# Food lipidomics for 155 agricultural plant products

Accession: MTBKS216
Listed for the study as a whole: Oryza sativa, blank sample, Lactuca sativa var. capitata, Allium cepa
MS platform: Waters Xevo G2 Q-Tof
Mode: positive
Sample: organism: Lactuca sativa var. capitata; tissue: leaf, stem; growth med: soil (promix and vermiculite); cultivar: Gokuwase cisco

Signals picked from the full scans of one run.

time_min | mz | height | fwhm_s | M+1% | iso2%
11.50 | 719.4528 | 6.1e2 | 3 | - | -
11.50 | 783.5762 | 2.9e2 | 1 | - | -
11.51 | 1275.1660 | 5.3e2 | 2 | - | -
11.51 | 536.4341 | 4.4e2 | 3 | 50 | -
11.51 | 780.5405 | 3.9e2 | 3 | - | -
11.51 | 151.1220 | 3.8e2 | 1 | - | -
11.51 | 183.1453 | 3.2e2 | 3 | - | -
11.52 | 714.5103 | 1.2e3 | 6 | - | -
11.53 | 712.4810 | 5.7e2 | 2 | - | -
11.53 | 1195.1226 | 4.0e2 | 2 | - | -
11.53 | 207.1551 | 3.6e2 | 4 | - | -
11.53 | 1196.1436 | 3.6e2 | 2 | - | -
11.53 | 155.1135 | 3.0e2 | 3 | - | -
11.53 | 197.1614 | 2.8e2 | 2 | - | -
11.53 | 383.3720 | 3.2e2 | 2 | - | -
11.54 | 188.9567 | 9.8e2 | 3 | - | -
11.55 | 147.9307 | 1.1e3 | 8 | - | -
11.55 | 875.5432 | 3.3e2 | 2 | - | -
11.56 | 690.4847 | 6.0e2 | 2 | - | -
11.56 | 170.1196 | 5.9e2 | 2 | - | -
11.56 | 1196.1241 | 3.3e2 | 2 | - | -
11.56 | 149.0254 | 6.6e2 | 2 | - | -
11.56 | 190.9580 | 9.9e2 | 5 | - | -
11.56 | 129.1056 | 3.7e2 | 2 | - | -
11.56 | 872.6025 | 3.6e2 | 3 | - | -
11.57 | 241.2079 | 4.0e2 | 2 | - | -
11.57 | 338.3315 | 3.2e2 | 2 | - | -
11.57 | 207.1594 | 5.3e2 | 2 | - | -
11.58 | 279.1562 | 4.4e2 | 2 | - | -
11.58 | 155.1161 | 3.2e2 | 2 | - | -
11.58 | 128.1091 | 2.9e2 | 1 | - | -
11.58 | 893.5243 | 4.0e2 | 2 | - | -
11.58 | 129.1004 | 3.9e2 | 9 | - | -
11.59 | 170.1327 | 5.5e2 | 2 | - | -
11.59 | 190.9614 | 6.2e2 | 1 | - | -
11.59 | 536.4351 | 4.8e2 | 2 | - | -
11.59 | 169.1334 | 6.9e2 | 5 | - | -
11.60 | 188.9585 | 9.3e2 | 2 | - | -
11.61 | 871.5687 | 7.2e2 | 2 | 72 | -
11.61 | 894.5473 | 5.1e2 | 4 | - | -
11.61 | 167.0354 | 3.5e2 | 6 | - | -
11.61 | 241.2000 | 2.9e2 | 3 | - | -
11.61 | 782.5628 | 2.8e2 | 4 | - | -
11.62 | 129.1021 | 3.6e2 | 3 | - | -
11.62 | 190.9562 | 1.1e3 | 2 | - | -
11.62 | 392.2869 | 6.8e2 | 2 | - | -
11.62 | 690.4883 | 4.8e2 | 2 | - | -
11.62 | 170.1275 | 1.2e3 | 3 | - | -
11.63 | 712.4879 | 4.1e2 | 3 | - | -
11.63 | 892.5391 | 3.8e2 | 4 | - | -
11.63 | 111.0905 | 2.8e2 | 3 | - | -
11.64 | 167.0317 | 4.7e2 | 2 | - | -
11.65 | 151.1235 | 5.2e2 | 3 | - | -
11.65 | 715.5018 | 3.5e2 | 3 | - | -
11.65 | 171.1472 | 5.9e2 | 2 | - | -
11.65 | 128.1055 | 2.9e2 | 2 | - | -
11.67 | 536.4417 | 4.3e2 | 3 | - | -
11.67 | 690.4962 | 4.2e2 | 2 | - | -
11.67 | 872.5822 | 6.9e2 | 2 | - | -
11.67 | 171.1546 | 6.3e2 | 1 | - | -
11.67 | 756.5566 | 3.6e2 | 2 | - | -
11.68 | 169.1361 | 9.9e2 | 3 | - | -
11.68 | 695.4587 | 3.3e2 | 4 | - | -
11.69 | 871.5711 | 7.7e2 | 4 | - | -
11.70 | 893.5358 | 5.6e2 | 7 | 78 | -
11.70 | 129.1096 | 2.9e2 | 1 | - | -
11.71 | 156.1395 | 3.2e2 | 1 | - | -
11.72 | 391.2809 | 1.4e3 | 3 | - | -
11.72 | 536.4332 | 5.8e2 | 1 | - | -
11.72 | 712.4827 | 5.8e2 | 1 | 38 | -
11.72 | 712.4413 | 4.1e2 | 2 | - | -
11.72 | 190.9606 | 8.1e2 | 4 | - | -
11.72 | 139.1225 | 3.1e2 | 4 | - | -
11.73 | 183.1572 | 2.8e2 | 3 | - | -
11.73 | 871.5850 | 7.5e2 | 2 | - | -
11.73 | 894.5419 | 3.6e2 | 1 | - | -
11.73 | 129.1037 | 4.7e2 | 2 | - | -
11.74 | 392.2807 | 4.8e2 | 2 | - | -
11.74 | 872.5604 | 4.8e2 | 4 | - | -
11.74 | 691.5173 | 3.6e2 | 1 | - | -
11.74 | 188.9599 | 1.0e3 | 17 | - | -
11.74 | 139.1251 | 4.2e2 | 1 | - | -
11.75 | 758.5646 | 7.0e2 | 3 | - | -
11.75 | 712.4794 | 6.1e2 | 7 | - | -
11.75 | 715.5011 | 2.8e2 | 2 | - | -
11.76 | 149.0255 | 7.7e2 | 2 | - | -
11.76 | 713.5025 | 3.0e2 | 2 | - | -
11.76 | 170.1310 | 1.4e3 | 8 | - | -
11.76 | 690.4871 | 4.5e2 | 2 | - | -
11.76 | 713.4912 | 3.2e2 | 3 | - | -
11.77 | 129.1056 | 3.4e2 | 5 | - | -
11.77 | 391.2853 | 1.3e3 | 10 | - | -
11.77 | 151.1253 | 4.2e2 | 3 | - | -
11.77 | 427.3780 | 3.5e2 | 5 | - | -
11.78 | 139.1283 | 3.4e2 | 2 | - | -
11.79 | 892.5227 | 5.4e2 | 1 | - | -
11.79 | 129.1101 | 6.9e2 | 2 | - | -
11.80 | 199.1691 | 3.8e2 | 3 | - | -
11.80 | 715.5046 | 3.2e2 | 3 | - | -
11.80 | 279.1645 | 3.1e2 | 4 | - | -
11.80 | 695.4499 | 2.8e2 | 2 | - | -
11.81 | 759.5484 | 2.9e2 | 2 | - | -
11.81 | 241.2048 | 4.3e2 | 4 | - | -
11.82 | 171.1525 | 5.9e2 | 2 | - | -
11.82 | 167.0379 | 3.8e2 | 5 | - | -
11.82 | 128.1096 | 3.1e2 | 3 | - | -
11.83 | 199.1738 | 4.6e2 | 2 | - | -
11.83 | 873.5863 | 3.5e2 | 2 | - | -
11.83 | 690.5145 | 3.4e2 | 2 | - | -
11.83 | 714.4935 | 6.2e2 | 4 | - | -
11.84 | 167.0330 | 3.5e2 | 6 | - | -
11.84 | 714.5102 | 5.1e2 | 4 | - | -
11.84 | 207.1567 | 3.5e2 | 2 | - | -
11.84 | 183.1480 | 2.9e2 | 2 | - | -
11.85 | 536.4287 | 4.6e2 | 2 | - | -
11.85 | 151.1212 | 4.3e2 | 1 | - | -
11.85 | 392.2845 | 3.7e2 | 4 | - | -
11.86 | 690.4936 | 5.8e2 | 3 | - | -
11.86 | 758.5541 | 7.4e2 | 2 | - | -
11.86 | 871.5716 | 5.4e2 | 3 | - | -
11.86 | 969.9398 | 3.0e2 | 3 | - | -
11.87 | 149.0237 | 7.6e2 | 5 | - | -
11.88 | 149.9373 | 6.0e2 | 2 | - | -
11.88 | 241.2039 | 4.3e2 | 2 | - | -
11.88 | 156.1154 | 4.3e2 | 3 | - | -
11.89 | 391.2837 | 1.6e3 | 4 | - | -
11.89 | 171.1375 | 4.6e2 | 2 | - | -
11.89 | 713.4960 | 4.0e2 | 1 | - | -
11.89 | 139.1243 | 3.9e2 | 2 | - | -
11.89 | 894.5217 | 3.0e2 | 3 | - | -
11.90 | 781.5475 | 5.4e2 | 2 | - | -
11.90 | 183.1549 | 4.1e2 | 5 | - | -
11.90 | 691.5034 | 2.8e2 | 1 | - | -
11.91 | 147.9300 | 8.7e2 | 2 | - | -
11.91 | 712.4854 | 6.4e2 | 3 | - | -
11.91 | 199.1704 | 5.0e2 | 2 | - | -
11.91 | 872.5830 | 8.0e2 | 2 | - | -
11.91 | 714.4976 | 7.4e2 | 3 | 26 | -
11.91 | 688.4967 | 3.1e2 | 2 | - | -
11.91 | 167.0379 | 3.0e2 | 2 | - | -
11.92 | 207.1589 | 4.1e2 | 6 | - | -
11.92 | 183.1493 | 3.8e2 | 4 | - | -
11.92 | 758.5655 | 6.7e2 | 2 | - | -
11.93 | 125.1124 | 3.2e2 | 2 | - | -
11.94 | 169.1337 | 6.2e2 | 1 | - | -
11.94 | 279.1630 | 4.7e2 | 2 | - | -
11.94 | 149.0265 | 6.7e2 | 5 | - | -
11.95 | 782.5542 | 4.6e2 | 2 | - | -
11.95 | 948.9109 | 3.2e2 | 3 | - | -
11.95 | 690.4857 | 2.8e2 | 2 | - | -
11.95 | 149.9381 | 5.5e2 | 3 | - | -
11.95 | 690.5083 | 4.9e2 | 4 | - | -
11.95 | 190.9597 | 1.2e3 | 11 | - | -
11.95 | 149.0174 | 3.4e2 | 4 | - | -
11.95 | 129.1088 | 2.9e2 | 2 | - | -
11.96 | 871.5626 | 7.6e2 | 4 | - | -
11.97 | 392.2824 | 4.8e2 | 4 | - | -
11.97 | 155.1202 | 3.2e2 | 4 | - | -
11.97 | 948.8970 | 3.8e2 | 3 | - | -
11.98 | 147.9340 | 1.2e3 | 5 | - | -
11.98 | 241.2021 | 4.0e2 | 1 | - | -
11.98 | 894.5228 | 3.3e2 | 2 | - | -
11.98 | 156.1161 | 2.9e2 | 2 | - | -
11.98 | 696.4567 | 4.5e2 | 3 | - | -
11.98 | 893.5322 | 3.8e2 | 13 | - | -
11.98 | 183.1538 | 3.7e2 | 3 | - | -
11.98 | 114.0898 | 4.4e2 | 1 | - | -
11.99 | 149.0294 | 7.3e2 | 1 | - | -
11.99 | 691.5112 | 6.6e2 | 2 | - | -
11.99 | 758.5432 | 5.5e2 | 3 | - | -
12.00 | 149.9357 | 6.2e2 | 3 | - | -
12.00 | 872.5744 | 4.9e2 | 6 | - | -
12.00 | 949.8986 | 4.2e2 | 2 | - | -
12.00 | 207.1627 | 3.0e2 | 5 | - | -
12.01 | 183.1472 | 5.7e2 | 1 | - | -
12.01 | 338.3457 | 4.2e2 | 2 | - | -
12.01 | 188.9611 | 9.1e2 | 3 | - | -
12.01 | 199.1703 | 2.9e2 | 4 | - | -
12.01 | 690.4974 | 5.4e2 | 3 | - | -
12.02 | 149.0258 | 1.2e3 | 2 | - | -
12.03 | 169.1314 | 1.1e3 | 2 | - | -
12.03 | 191.0705 | 3.4e2 | 2 | - | -
12.04 | 153.0926 | 5.6e2 | 2 | - | -
12.04 | 167.0360 | 4.7e2 | 4 | - | -
12.04 | 171.1527 | 3.9e2 | 4 | - | -
12.05 | 195.1233 | 3.8e2 | 2 | - | -
12.05 | 712.4935 | 3.6e2 | 6 | - | -
12.05 | 219.1691 | 3.0e2 | 2 | - | -
12.06 | 169.1391 | 4.2e2 | 3 | - | -
12.06 | 756.5447 | 3.7e2 | 2 | - | -
12.06 | 338.3418 | 3.1e2 | 1 | - | -
12.06 | 111.0879 | 2.9e2 | 1 | - | -
12.07 | 169.1325 | 5.6e2 | 3 | - | -
12.07 | 409.3964 | 4.3e2 | 2 | - | -
12.09 | 167.0321 | 4.0e2 | 3 | - | -
12.09 | 948.8955 | 3.9e2 | 2 | - | -
12.09 | 188.9595 | 1.1e3 | 8 | - | -
12.09 | 780.5658 | 2.9e2 | 1 | - | -
12.09 | 872.5921 | 6.2e2 | 2 | - | -
12.09 | 523.5172 | 4.3e2 | 3 | - | -
12.09 | 758.5657 | 3.4e2 | 5 | - | -
12.09 | 158.1581 | 3.3e2 | 2 | - | -
12.10 | 536.4321 | 3.1e2 | 3 | - | -
12.11 | 410.3825 | 3.2e2 | 3 | - | -
12.12 | 129.1016 | 3.8e2 | 4 | - | -
12.12 | 695.4584 | 3.5e2 | 5 | - | -
12.13 | 949.9075 | 7.4e2 | 2 | - | -
12.13 | 169.1350 | 5.8e2 | 4 | - | -
12.13 | 171.1491 | 3.9e2 | 3 | - | -
12.13 | 139.1250 | 3.6e2 | 3 | - | -
12.13 | 147.9329 | 1.3e3 | 2 | - | -
12.13 | 279.1618 | 3.7e2 | 7 | - | -
12.14 | 871.5671 | 6.9e2 | 5 | - | -
12.14 | 142.1194 | 4.6e2 | 2 | - | -
12.14 | 170.1296 | 1.4e3 | 9 | - | -
12.14 | 523.5130 | 4.1e2 | 2 | - | -
12.15 | 427.3894 | 4.0e2 | 2 | - | -
12.15 | 948.9260 | 3.9e2 | 2 | - | -
12.15 | 125.1067 | 3.6e2 | 1 | - | -
12.16 | 948.8902 | 4.9e2 | 3 | - | -
12.16 | 872.5865 | 4.8e2 | 4 | - | -
12.16 | 156.1379 | 4.0e2 | 2 | - | -
12.16 | 536.4467 | 3.1e2 | 3 | - | -
12.16 | 279.1574 | 3.8e2 | 5 | - | -
12.17 | 409.3846 | 5.6e2 | 2 | - | -
12.17 | 392.2834 | 5.1e2 | 2 | - | -
12.18 | 171.1508 | 4.7e2 | 5 | - | -
12.19 | 948.9088 | 4.7e2 | 2 | 54 | -
12.19 | 716.5138 | 2.9e2 | 2 | - | -
12.20 | 149.9334 | 9.9e2 | 4 | - | -
12.20 | 756.5495 | 3.0e2 | 2 | - | -
12.20 | 190.9590 | 8.6e2 | 2 | - | -
12.21 | 139.1258 | 5.2e2 | 1 | - | -
12.21 | 157.1319 | 2.9e2 | 2 | - | -
12.21 | 871.5715 | 6.6e2 | 1 | - | -
12.21 | 111.0922 | 5.7e2 | 3 | - | -
12.22 | 151.1242 | 3.4e2 | 2 | - | -
12.22 | 169.1310 | 6.4e2 | 4 | - | -
12.22 | 715.5189 | 5.2e2 | 2 | - | -
12.22 | 183.1470 | 5.5e2 | 2 | - | -
12.23 | 691.5113 | 4.1e2 | 2 | - | -
12.23 | 758.5630 | 3.1e2 | 2 | - | -
12.23 | 872.5680 | 5.2e2 | 5 | - | -
12.23 | 171.1460 | 3.5e2 | 1 | - | -
12.23 | 139.1220 | 3.1e2 | 3 | - | -
12.24 | 190.9602 | 6.9e2 | 2 | - | -
12.24 | 690.4880 | 4.8e2 | 2 | - | -
12.24 | 409.3769 | 4.3e2 | 2 | - | -
12.24 | 695.4608 | 3.2e2 | 4 | - | -
12.25 | 170.1352 | 8.8e2 | 1 | - | -
12.25 | 714.5036 | 6.1e2 | 5 | - | -
12.25 | 712.4766 | 3.7e2 | 1 | - | -
12.25 | 183.1499 | 4.0e2 | 4 | - | -
12.25 | 158.1580 | 3.0e2 | 1 | - | -
12.26 | 170.1303 | 8.9e2 | 2 | - | -
12.26 | 149.9326 | 8.6e2 | 9 | - | -
12.26 | 712.4928 | 6.7e2 | 1 | 66 | -
12.26 | 125.1051 | 3.0e2 | 2 | - | -
12.27 | 450.3576 | 3.9e2 | 2 | - | -
12.27 | 536.4319 | 5.1e2 | 3 | - | -
12.28 | 690.5084 | 7.8e2 | 2 | - | -
12.28 | 129.1036 | 3.3e2 | 3 | - | -
12.29 | 190.9580 | 1.2e3 | 9 | - | -
12.29 | 169.1380 | 2.9e2 | 3 | - | -
12.29 | 171.1399 | 6.0e2 | 3 | - | -
12.30 | 893.5401 | 4.5e2 | 2 | - | -
12.30 | 392.2899 | 3.6e2 | 3 | - | -
12.30 | 535.4289 | 3.6e2 | 2 | - | -
12.31 | 150.0276 | 4.5e2 | 3 | - | -
12.31 | 871.5572 | 7.7e2 | 2 | - | -
12.31 | 409.3790 | 4.0e2 | 3 | - | -
12.31 | 241.2009 | 5.2e2 | 4 | - | -
12.31 | 690.4978 | 4.2e2 | 1 | - | -
12.32 | 207.1575 | 2.9e2 | 1 | - | -
12.32 | 894.5303 | 3.4e2 | 4 | 47 | -
12.32 | 183.1556 | 2.9e2 | 1 | - | -
12.33 | 391.2844 | 1.5e3 | 26 | - | -
12.33 | 188.9620 | 1.1e3 | 3 | - | -
12.33 | 714.5051 | 7.2e2 | 3 | - | -
12.33 | 199.1662 | 3.4e2 | 2 | - | -
12.33 | 871.5827 | 4.4e2 | 1 | - | -
12.33 | 758.5573 | 3.5e2 | 3 | - | -
12.34 | 139.1245 | 6.6e2 | 2 | - | -
12.34 | 190.9541 | 4.7e2 | 2 | - | -
12.34 | 142.1240 | 3.6e2 | 1 | - | -
12.34 | 171.1537 | 2.9e2 | 2 | - | -
12.35 | 183.1465 | 4.1e2 | 3 | - | -
12.35 | 207.1614 | 3.9e2 | 2 | - | -
12.36 | 167.0343 | 3.9e2 | 10 | - | -
12.36 | 536.4406 | 4.0e2 | 3 | - | -
12.36 | 125.1096 | 2.8e2 | 1 | - | -
12.37 | 712.4957 | 5.5e2 | 2 | - | -
12.37 | 171.1474 | 3.8e2 | 3 | - | -
12.38 | 149.0210 | 6.9e2 | 3 | - | -
12.38 | 392.2864 | 5.9e2 | 5 | - | -
12.38 | 128.1076 | 5.4e2 | 2 | - | -
12.39 | 893.5306 | 5.5e2 | 3 | - | -
12.40 | 893.5787 | 3.3e2 | 2 | - | -
12.40 | 170.1291 | 1.2e3 | 3 | - | -
12.40 | 169.1354 | 8.5e2 | 3 | - | -
12.41 | 894.5594 | 4.2e2 | 1 | - | -
12.41 | 153.1267 | 2.8e2 | 3 | - | -
12.41 | 871.5816 | 4.5e2 | 2 | - | -
12.42 | 872.5734 | 5.5e2 | 5 | - | -
12.42 | 147.9203 | 4.3e2 | 2 | - | -
12.42 | 714.5202 | 3.8e2 | 4 | - | -
12.42 | 784.5477 | 3.1e2 | 3 | - | -
12.43 | 149.9303 | 1.2e3 | 1 | - | -
12.43 | 167.0294 | 3.4e2 | 1 | - | -
12.43 | 688.4860 | 3.0e2 | 2 | 40 | -
12.44 | 714.5026 | 7.2e2 | 3 | 25 | -
12.44 | 536.4332 | 4.6e2 | 4 | - | -
12.44 | 279.0991 | 4.1e2 | 1 | - | -
12.44 | 167.0362 | 3.4e2 | 4 | - | -
12.44 | 780.5506 | 3.0e2 | 3 | - | -
12.44 | 695.4521 | 3.7e2 | 2 | - | -
12.45 | 871.6001 | 4.0e2 | 2 | - | -
12.45 | 871.5805 | 5.4e2 | 2 | - | -
12.46 | 712.4816 | 9.3e2 | 2 | - | -
12.46 | 873.5806 | 3.4e2 | 2 | - | -
12.47 | 712.4971 | 5.4e2 | 2 | - | -
12.47 | 872.5522 | 4.8e2 | 2 | - | -
12.47 | 392.2827 | 3.7e2 | 2 | - | -
12.48 | 893.5380 | 3.8e2 | 3 | - | -
12.48 | 871.5934 | 3.0e2 | 2 | - | -
12.48 | 129.1038 | 2.9e2 | 2 | - | -
12.49 | 147.9316 | 1.1e3 | 9 | - | -
12.49 | 190.9604 | 1.1e3 | 3 | - | -
12.49 | 171.1474 | 4.5e2 | 2 | - | -
12.49 | 690.4989 | 6.3e2 | 2 | - | -
12.50 | 715.4989 | 4.0e2 | 2 | - | -
12.50 | 782.5583 | 2.8e2 | 2 | - | -
12.51 | 169.1346 | 6.0e2 | 6 | - | -
12.51 | 197.0366 | 3.0e2 | 1 | - | -
12.51 | 149.9324 | 1.1e3 | 20 | - | -
12.51 | 714.5119 | 6.1e2 | 2 | - | -
12.51 | 207.1603 | 3.0e2 | 5 | - | -
12.52 | 151.1231 | 2.9e2 | 4 | - | -
12.52 | 167.0326 | 3.2e2 | 4 | - | -
12.52 | 198.1566 | 3.1e2 | 1 | - | -
12.53 | 695.4547 | 3.1e2 | 2 | - | -
12.53 | 139.1221 | 3.1e2 | 3 | - | -
12.53 | 183.1510 | 3.5e2 | 3 | - | -
12.54 | 171.1508 | 5.2e2 | 1 | - | -
12.54 | 690.5122 | 3.8e2 | 2 | - | -
12.54 | 155.1177 | 3.3e2 | 2 | - | -
12.55 | 712.5048 | 3.4e2 | 2 | - | -
12.55 | 139.1270 | 3.0e2 | 2 | - | -
12.56 | 167.0395 | 5.9e2 | 1 | - | -
12.56 | 205.0852 | 2.9e2 | 2 | - | -
12.56 | 714.5015 | 7.0e2 | 2 | - | -
12.56 | 149.0204 | 4.8e2 | 2 | - | -
12.56 | 169.1310 | 4.7e2 | 3 | - | -
12.57 | 871.5704 | 7.1e2 | 6 | - | -
12.57 | 758.5931 | 3.1e2 | 1 | - | -
12.59 | 782.5578 | 7.2e2 | 2 | - | -
12.59 | 712.5146 | 4.1e2 | 2 | - | -
12.60 | 190.9588 | 9.5e2 | 6 | - | -
12.60 | 171.1504 | 4.7e2 | 2 | - | -
12.60 | 149.9214 | 4.5e2 | 2 | - | -
12.61 | 237.1173 | 4.2e2 | 2 | - | -
12.61 | 392.2832 | 2.9e2 | 2 | - | -
12.62 | 279.1620 | 3.4e2 | 3 | - | -
12.62 | 712.4925 | 6.9e2 | 4 | - | -
12.63 | 714.5075 | 7.6e2 | 5 | 46 | -
12.63 | 167.0357 | 3.2e2 | 2 | - | -
12.64 | 149.0241 | 7.4e2 | 4 | - | -
12.64 | 169.1309 | 5.8e2 | 2 | - | -
12.64 | 713.4816 | 4.3e2 | 3 | - | -
12.64 | 871.5807 | 3.3e2 | 2 | - | -
12.65 | 129.1026 | 5.2e2 | 4 | - | -
12.65 | 188.9589 | 1.2e3 | 6 | - | -
12.65 | 139.1207 | 6.3e2 | 2 | - | -
12.66 | 170.1292 | 1.0e3 | 11 | - | -
12.66 | 169.1347 | 7.4e2 | 1 | - | -
12.66 | 207.1588 | 4.6e2 | 3 | - | -
12.66 | 183.1464 | 5.0e2 | 5 | - | -
12.68 | 697.4816 | 3.6e2 | 3 | - | -
12.68 | 199.1738 | 3.5e2 | 3 | - | -
12.68 | 241.2016 | 4.2e2 | 2 | - | -
12.68 | 151.1206 | 4.1e2 | 2 | - | -
12.68 | 695.4609 | 3.5e2 | 3 | - | -
12.68 | 167.0335 | 2.9e2 | 2 | - | -
12.69 | 391.2869 | 1.0e3 | 3 | - | -
12.70 | 190.9546 | 9.1e2 | 2 | - | -
12.70 | 713.5100 | 3.5e2 | 2 | - | -
12.70 | 691.5101 | 3.0e2 | 3 | 40 | -
12.71 | 712.4811 | 6.4e2 | 4 | 57 | -
12.71 | 149.0265 | 3.8e2 | 5 | - | -
12.72 | 171.1459 | 3.6e2 | 1 | - | -
12.72 | 129.1052 | 3.0e2 | 6 | - | -
12.72 | 715.4964 | 4.3e2 | 1 | - | -
12.73 | 147.9317 | 1.2e3 | 5 | - | -
12.73 | 171.1505 | 6.0e2 | 3 | - | -
12.73 | 149.0231 | 4.5e2 | 2 | - | -
12.74 | 688.4939 | 4.6e2 | 5 | 40 | -
12.74 | 392.2867 | 3.7e2 | 1 | - | -
12.74 | 391.2999 | 3.2e2 | 2 | - | -
12.75 | 170.1313 | 8.0e2 | 2 | - | -
12.75 | 207.1599 | 3.3e2 | 2 | - | -
